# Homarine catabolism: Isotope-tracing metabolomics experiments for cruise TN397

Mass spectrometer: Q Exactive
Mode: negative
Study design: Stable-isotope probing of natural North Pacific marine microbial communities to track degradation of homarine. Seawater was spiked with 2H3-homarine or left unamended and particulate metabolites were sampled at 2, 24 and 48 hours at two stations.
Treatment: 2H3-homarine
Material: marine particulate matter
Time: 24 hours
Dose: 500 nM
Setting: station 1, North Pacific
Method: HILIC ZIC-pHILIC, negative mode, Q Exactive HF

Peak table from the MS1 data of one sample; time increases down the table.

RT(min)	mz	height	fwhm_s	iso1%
3.40	218.1048	4.4e4	12	-
3.41	61.9982	1.7e5	113	-
3.41	222.9698	5.8e4	10	-
3.41	206.0463	4.3e4	8	-
3.43	213.0891	1.1e5	6	-
3.43	61.0368	7.5e4	7	-
3.43	137.0711	4.9e4	17	-
3.43	61.2216	4.9e4	7	-
3.43	125.0540	3.9e4	8	-
3.44	110.9747	2.8e5	14	-
3.44	111.0077	6.7e4	5	-
3.44	160.9718	4.6e4	10	-
3.44	205.0726	4.5e4	7	-
3.44	215.0097	4.0e4	8	-
3.46	169.0513	1.0e5	10	-
3.46	230.1049	7.6e4	22	-
3.46	241.0845	6.2e4	11	-
3.46	164.0652	6.0e4	12	-
3.46	137.0541	5.0e4	9	-
3.46	151.0699	4.7e4	7	-
3.46	200.0573	4.5e4	9	-
3.46	226.9752	4.3e4	16	-
3.47	122.0238	1.6e5	19	-
3.47	96.9838	5.5e4	19	-
3.49	178.0266	7.9e4	31	-
3.49	211.0736	6.5e4	13	-
3.49	134.0545	5.5e4	13	-
3.49	189.0889	5.3e4	10	-
3.49	100.0029	5.2e4	13	-
3.49	223.0738	4.9e4	10	-
3.50	473.2831	4.9e4	18	-
3.52	150.0301	8.0e4	27	-
3.52	66.0166	5.3e4	9	-
3.52	199.0619	4.2e4	7	-
3.52	159.0302	3.9e4	12	-
3.54	82.9530	2.2e5	9	-
3.54	115.0139	6.9e4	8	-
3.54	148.0701	6.5e4	24	-
3.54	227.1049	6.5e4	20	-
3.54	131.0435	6.4e4	9	-
3.54	179.0568	6.3e4	7	-
3.54	96.0193	6.3e4	11	-
3.54	164.0571	5.3e4	24	-
3.54	151.0393	5.3e4	7	-
3.54	80.0107	5.0e4	17	-
3.54	132.0193	4.9e4	7	-
3.57	61.0019	2.4e5	6	-
3.57	61.0359	1.4e5	19	-
3.57	84.9501	1.1e5	10	-
3.57	293.1765	7.2e4	11	-
3.60	155.0012	1.2e5	17	-
3.61	90.9702	5.6e4	17	-
3.63	176.0572	6.5e4	20	-
3.63	110.0713	5.4e4	12	-
3.64	61.0044	8.5e4	12	-
3.66	115.0292	9.8e4	17	-
3.66	131.0435	5.8e4	26	-
3.66	119.0479	5.3e4	11	-
3.66	211.9123	4.8e4	16	-
3.66	226.9689	4.6e4	12	-
3.67	108.0386	1.6e5	7	-
3.67	94.0400	1.4e5	70	-
3.67	155.0356	1.1e5	13	-
3.67	196.0625	9.0e4	14	-
3.67	228.0889	7.8e4	24	-
3.67	178.0728	6.3e4	21	-
3.67	176.0936	5.8e4	11	-
3.67	158.0353	5.6e4	10	-
3.67	134.0544	5.1e4	15	-
3.67	165.0406	4.4e4	7	-
3.67	103.0291	4.0e4	4	-
3.67	249.1833	4.0e4	5	-
3.70	103.0390	2.6e5	24	-
3.70	124.0330	4.1e4	20	-
3.72	115.0390	2.2e5	20	-
3.72	111.0078	5.3e4	18	-
3.72	105.9825	5.2e4	8	-
3.72	239.1129	4.0e4	7	-
3.73	78.9177	7.0e4	51	-
3.73	218.1049	6.7e4	12	-
3.73	122.0544	4.4e4	7	-
3.73	99.0076	3.9e4	7	-
3.75	87.0076	2.1e5	38	-
3.75	172.0704	4.9e4	7	-
3.75	139.9373	4.5e4	16	-
3.76	61.1154	2.4e5	16	-
3.76	157.0116	6.8e4	18	-
3.78	79.0290	1.3e5	7	-
3.78	96.0193	6.8e4	15	-
3.78	132.0388	5.5e4	41	-
3.78	201.0890	5.5e4	5	-
3.78	170.0467	5.2e4	15	-
3.78	237.0892	4.8e4	8	-
3.79	116.0244	2.8e5	46	-
3.79	213.0892	1.5e5	23	-
3.79	117.0197	1.2e5	7	-
3.79	207.0877	6.7e4	23	-
3.79	126.0299	6.5e4	25	-
3.79	108.0323	4.9e4	17	-
3.81	61.0270	9.6e4	16	-
